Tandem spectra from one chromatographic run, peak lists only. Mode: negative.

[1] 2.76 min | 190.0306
<pre>
81.0464  0.33
92.0246  0.67
118.0332  0.33
119.0352  1.00
144.0204  0.67
147.0308  0.67
148.0173  0.33
162.0165  0.33
</pre>

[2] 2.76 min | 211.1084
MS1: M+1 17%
<pre>
84.0786  0.20
92.9340  0.60
94.9222  0.40
116.0449  0.20
128.0500  0.40
130.0661  0.60
130.0837  1.00
142.0676  0.40
158.0614  0.60
186.0594  0.20
</pre>

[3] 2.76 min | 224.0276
<pre>
42.0033  0.22
76.9676  0.05
92.9340  0.05
94.9797  0.22
118.0454  0.05
119.9830  0.11
128.0389  0.11
130.0805  0.05
144.9900  0.05
160.9951  0.11
163.0052  1.00
206.0079  0.05
</pre>

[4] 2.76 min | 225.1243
<pre>
42.0006  0.06
43.0018  0.62
59.0158  0.13
59.9652  0.06
60.9726  0.06
76.9701  0.19
85.0062  0.06
92.9258  0.26
94.9824  0.39
99.0246  0.13
102.9628  0.13
118.9785  0.06
120.9762  0.26
129.0345  0.32
144.9781  0.06
144.9934  0.19
160.9915  0.55
163.0070  1.00
164.0042  0.06
181.0471  0.06
207.0114  0.32
</pre>

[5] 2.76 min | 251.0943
<pre>
42.9981  0.08
61.0088  0.08
71.0125  0.04
73.0277  0.04
74.0217  0.04
89.0273  0.04
99.0274  0.08
101.0244  0.04
129.0361  1.00
130.0549  0.04
131.0599  0.12
147.0496  0.39
173.0584  0.04
192.0699  0.04
233.0796  0.04
251.0957  0.16
</pre>

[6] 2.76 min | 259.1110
<pre>
41.9996  0.13
43.0009  0.07
74.0229  1.00
112.1115  0.13
129.0361  0.20
131.0390  0.07
147.0376  0.07
181.1360  0.20
198.9501  0.07
204.8297  0.07
213.1250  0.07
225.1276  0.07
251.0979  0.13
</pre>

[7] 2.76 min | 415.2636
<pre>
41.9969  0.33
74.0254  0.33
113.0761  1.00
130.0901  0.67
134.0463  0.67
140.0749  0.33
259.1436  0.33
280.2634  0.33
337.2855  1.00
369.2736  0.33
381.2774  0.67
</pre>

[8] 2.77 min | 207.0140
<pre>
43.0009  1.00
136.0548  0.50
148.8630  0.50
</pre>

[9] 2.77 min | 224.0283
<pre>
42.0060  0.69
76.9676  0.34
94.9769  0.34
94.9824  0.17
118.0393  0.34
119.9784  0.34
128.0405  0.34
137.9874  0.17
144.9900  0.17
160.9933  0.34
163.0107  1.00
206.0159  0.51
</pre>

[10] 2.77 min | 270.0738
<pre>
42.0024  0.19
61.9895  0.19
92.9272  0.38
94.9249  0.94
94.9318  0.19
96.9231  0.19
134.0479  1.00
</pre>

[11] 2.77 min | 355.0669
<pre>
42.9999  0.23
144.9917  0.11
147.0411  0.34
149.0431  0.11
160.9915  0.11
163.0125  0.74
171.0899  0.11
207.0135  1.00
211.1215  0.23
255.1105  0.34
255.1240  0.11
259.0735  0.11
317.1144  0.11
319.1671  0.11
337.0017  0.11
337.0997  0.11
</pre>

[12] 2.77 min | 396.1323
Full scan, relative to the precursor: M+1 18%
<pre>
134.0463  1.00
135.0519  0.02
157.0332  0.14
261.0745  0.31
396.1283  0.03
</pre>

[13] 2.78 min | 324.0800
<pre>
74.0266  0.67
92.9326  1.00
130.0821  0.33
207.1166  0.33
280.0729  0.33
317.1494  0.33
</pre>

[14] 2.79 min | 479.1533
<pre>
93.0302  0.02
134.0446  0.07
142.0693  0.05
152.9955  0.02
177.0387  0.02
186.0518  0.02
195.0119  0.07
214.0286  0.02
227.2049  0.02
230.0625  0.02
254.2226  0.05
255.2340  0.02
272.0791  0.02
282.2547  0.05
283.2612  0.24
343.0127  0.02
343.1012  0.05
344.0570  0.02
344.0909  1.00
345.0951  0.05
345.1082  0.05
389.1010  0.02
399.1376  0.02
402.2484  0.02
417.0736  0.02
422.0932  0.02
423.3094  0.02
479.1493  0.21
</pre>

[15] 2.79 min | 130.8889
<pre>
130.8846  1.00
</pre>

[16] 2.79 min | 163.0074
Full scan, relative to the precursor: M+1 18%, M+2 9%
<pre>
60.9769  1.00
76.9712  1.00
78.9875  0.50
90.9801  0.50
91.0244  0.50
101.9231  0.50
118.9340  0.50
132.9892  0.50
144.9915  0.50
145.0017  0.50
147.0307  0.50
</pre>

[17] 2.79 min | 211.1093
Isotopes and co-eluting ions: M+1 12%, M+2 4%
<pre>
41.9978  0.06
44.9990  0.06
82.0627  0.06
92.9271  0.19
94.9180  0.06
94.9276  0.12
130.0932  1.00
167.1301  0.06
</pre>

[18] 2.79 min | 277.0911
<pre>
42.9990  0.40
130.0900  0.40
144.8681  0.80
147.0477  1.00
167.1120  0.20
173.0454  0.80
240.9075  0.20
258.9241  0.60
277.0871  0.40
</pre>

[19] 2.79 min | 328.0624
<pre>
42.9971  0.20
61.9894  0.60
72.0130  0.20
74.0265  0.20
92.9258  0.20
94.9248  0.20
134.0478  1.00
135.0502  0.40
154.9464  0.40
162.0557  0.40
176.0658  0.40
309.9858  0.40
309.9957  0.20
</pre>

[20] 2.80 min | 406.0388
<pre>
59.0146  0.16
74.0217  0.16
91.0498  0.16
120.9731  0.16
134.0510  1.00
271.0993  0.31
369.9460  0.16
388.0897  0.16
</pre>

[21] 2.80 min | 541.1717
<pre>
134.0462  1.00
135.0502  0.03
270.0685  0.03
271.0623  0.37
281.2497  0.05
406.1125  0.38
541.1731  0.40
</pre>

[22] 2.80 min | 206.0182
<pre>
42.0060  0.50
79.9621  1.00
91.0592  1.00
120.0506  0.50
122.0635  1.00
128.0435  0.50
142.0625  0.50
164.0689  0.50
</pre>

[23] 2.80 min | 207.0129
<pre>
43.0017  1.00
79.9558  0.20
91.0203  0.20
136.0579  0.60
144.9899  0.20
160.9860  0.20
</pre>

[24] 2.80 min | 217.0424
<pre>
59.0136  1.00
59.0200  0.33
62.9646  1.00
</pre>

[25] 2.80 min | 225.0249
<pre>
43.0008  0.98
59.0125  0.08
59.9684  0.03
71.0160  0.05
76.9725  0.23
85.0100  0.03
92.9244  0.08
94.9782  0.21
99.0274  0.11
102.9598  0.03
108.9970  0.03
111.0249  0.03
118.9799  0.05
120.9792  0.19
128.0388  0.03
129.0344  0.36
138.9827  0.03
144.9712  0.03
144.9949  0.11
160.9914  0.30
163.0051  1.00
164.0023  0.05
207.0173  0.21
217.0443  0.08
</pre>

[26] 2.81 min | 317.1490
<pre>
41.9960  0.25
59.0157  0.25
74.0265  0.75
109.0352  0.25
128.0515  0.50
129.0392  0.75
130.0708  0.25
130.0884  0.50
131.0534  0.25
142.0876  1.00
142.0977  0.25
147.0529  1.00
158.0648  0.50
170.0584  0.25
186.0612  0.25
194.9038  0.25
204.0561  0.25
229.0808  0.50
233.0858  0.25
251.1066  0.50
251.1445  0.25
255.1507  0.75
260.9062  0.50
317.1517  0.50
</pre>

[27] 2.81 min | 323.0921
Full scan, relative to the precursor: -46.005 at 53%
<pre>
48.9898  1.00
65.9985  0.50
115.0208  0.50
181.0980  0.50
219.0653  0.50
245.1439  0.50
255.1462  0.50
265.1426  0.50
</pre>

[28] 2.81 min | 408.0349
<pre>
61.9872  0.50
116.9320  0.50
134.0397  1.00
134.0494  1.00
249.0823  0.50
371.9351  0.50
</pre>

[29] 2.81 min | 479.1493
<pre>
134.0510  0.06
142.0608  0.03
254.2134  0.03
255.2248  0.03
281.2379  0.03
282.2497  0.06
283.2657  0.13
343.0176  0.03
344.0880  1.00
345.0974  0.03
389.1173  0.03
479.1427  0.16
</pre>

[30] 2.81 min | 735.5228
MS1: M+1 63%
<pre>
177.1713  0.07
191.1770  0.07
227.0310  0.07
283.2350  0.14
327.2249  0.21
330.2489  0.07
344.0828  0.07
555.2473  0.07
555.2606  0.14
555.2936  0.14
685.5345  1.00
686.5024  0.07
686.5319  0.14
</pre>

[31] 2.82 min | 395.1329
<pre>
59.0158  0.02
107.0374  0.02
134.0447  1.00
156.0365  0.12
157.0333  0.08
260.0788  0.28
261.0791  0.12
395.1279  0.02
</pre>

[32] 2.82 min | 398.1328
<pre>
79.9547  0.06
82.0361  0.19
92.9259  0.13
96.0096  0.06
98.0247  0.32
99.0107  0.13
101.0018  0.06
107.0359  0.06
114.0165  0.06
124.0338  0.06
131.0391  0.06
134.0463  1.00
135.0438  0.13
136.0482  0.13
146.8623  0.06
156.0347  0.13
157.0227  0.06
159.0328  0.13
230.0647  0.06
237.2188  0.19
260.0833  0.19
261.0723  0.06
262.0677  0.06
263.0832  0.32
263.0945  0.06
283.2353  0.13
332.2492  0.06
332.2646  0.06
352.0392  0.96
353.0339  0.06
377.2822  0.06
380.0329  0.06
398.1306  0.06
</pre>

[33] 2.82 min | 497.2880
<pre>
98.0247  0.08
134.0447  0.24
152.9939  0.08
195.0041  0.08
281.2359  0.08
283.2661  0.84
301.2220  0.08
350.9592  0.08
352.0392  0.16
425.2719  0.24
447.3060  0.08
448.3616  0.08
479.2694  1.00
479.3002  0.16
480.1004  0.08
480.2820  0.08
</pre>

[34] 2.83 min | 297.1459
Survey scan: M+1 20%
<pre>
41.9987  1.00
74.0242  0.50
124.0041  0.50
125.0924  0.50
180.9867  0.50
181.1323  1.00
187.0767  0.50
225.1214  0.50
297.1486  0.50
</pre>

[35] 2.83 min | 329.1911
<pre>
43.0009  0.15
61.9895  1.00
74.0254  0.15
136.9347  0.08
153.0912  0.08
154.9431  0.15
154.9571  0.15
158.0915  0.08
164.0079  0.08
182.9561  0.08
197.9565  0.08
198.9482  0.08
257.9237  0.38
269.2128  0.08
310.9815  0.15
</pre>

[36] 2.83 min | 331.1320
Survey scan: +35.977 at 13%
<pre>
41.9960  0.05
74.0242  0.14
111.0577  0.05
111.0769  0.05
113.0732  0.05
134.0463  0.05
144.9697  0.05
148.0738  0.05
152.1105  0.09
164.1015  0.05
198.9522  0.09
203.1120  0.05
206.1028  0.09
209.1275  0.05
214.8991  0.05
221.1272  0.14
221.1419  0.09
232.9188  0.09
240.9078  0.05
253.1909  0.05
257.9170  0.18
258.9221  1.00
259.9202  0.05
259.9315  0.05
285.1564  0.05
310.9815  0.05
</pre>

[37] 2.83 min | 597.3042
<pre>
134.0496  0.04
152.9939  0.17
171.0036  0.04
238.9924  0.04
281.2241  0.04
281.2547  0.13
283.2519  0.04
283.2661  0.09
313.0341  0.04
419.2517  0.09
437.2589  0.13
437.2736  0.04
464.9903  0.04
479.2664  0.04
498.3149  0.04
506.3234  0.24
507.2692  0.04
507.3103  0.04
519.2512  0.04
541.1607  0.04
556.2682  0.04
561.0074  0.04
579.0490  0.04
579.4244  0.04
597.2971  1.00
</pre>

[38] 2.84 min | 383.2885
<pre>
109.0425  0.20
111.0590  0.20
127.0517  0.40
145.0626  0.40
187.0957  0.20
215.1563  0.20
235.1433  1.00
236.1463  0.20
267.1736  0.40
279.1351  0.20
299.1474  0.20
299.1693  0.20
311.1545  0.60
321.2788  0.20
347.2464  0.20
383.2880  0.20
</pre>

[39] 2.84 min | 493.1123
<pre>
72.9953  0.50
107.0489  0.25
134.0347  0.25
134.0445  0.50
135.0485  0.50
140.9759  0.25
181.0450  0.25
198.9559  0.25
241.0405  0.25
255.0632  0.25
257.0688  0.25
268.2289  0.25
295.0639  0.75
303.9714  0.25
312.0673  0.50
318.8806  0.50
338.9775  0.25
361.1023  0.25
401.1103  0.25
405.0880  0.50
419.1044  0.75
419.1217  0.50
420.1234  0.25
431.1069  1.00
449.1111  0.25
455.1494  0.25
475.0361  0.25
493.1084  0.50
</pre>

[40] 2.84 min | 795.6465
<pre>
92.9285  1.00
94.9262  0.13
279.2243  0.13
281.2355  0.13
282.2544  0.26
498.2797  0.13
498.3110  0.07
507.2558  0.13
507.3254  0.07
562.5820  0.07
744.5576  0.26
744.5730  0.07
745.4781  0.13
745.5587  0.33
745.5970  0.13
746.5489  0.07
793.1288  0.13
</pre>

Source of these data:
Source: Homo sapiens
Instrument: ABI Sciex 6600 TripleTOF
Material: Cultured cells
Strain: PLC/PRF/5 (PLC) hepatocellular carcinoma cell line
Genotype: wild type
Run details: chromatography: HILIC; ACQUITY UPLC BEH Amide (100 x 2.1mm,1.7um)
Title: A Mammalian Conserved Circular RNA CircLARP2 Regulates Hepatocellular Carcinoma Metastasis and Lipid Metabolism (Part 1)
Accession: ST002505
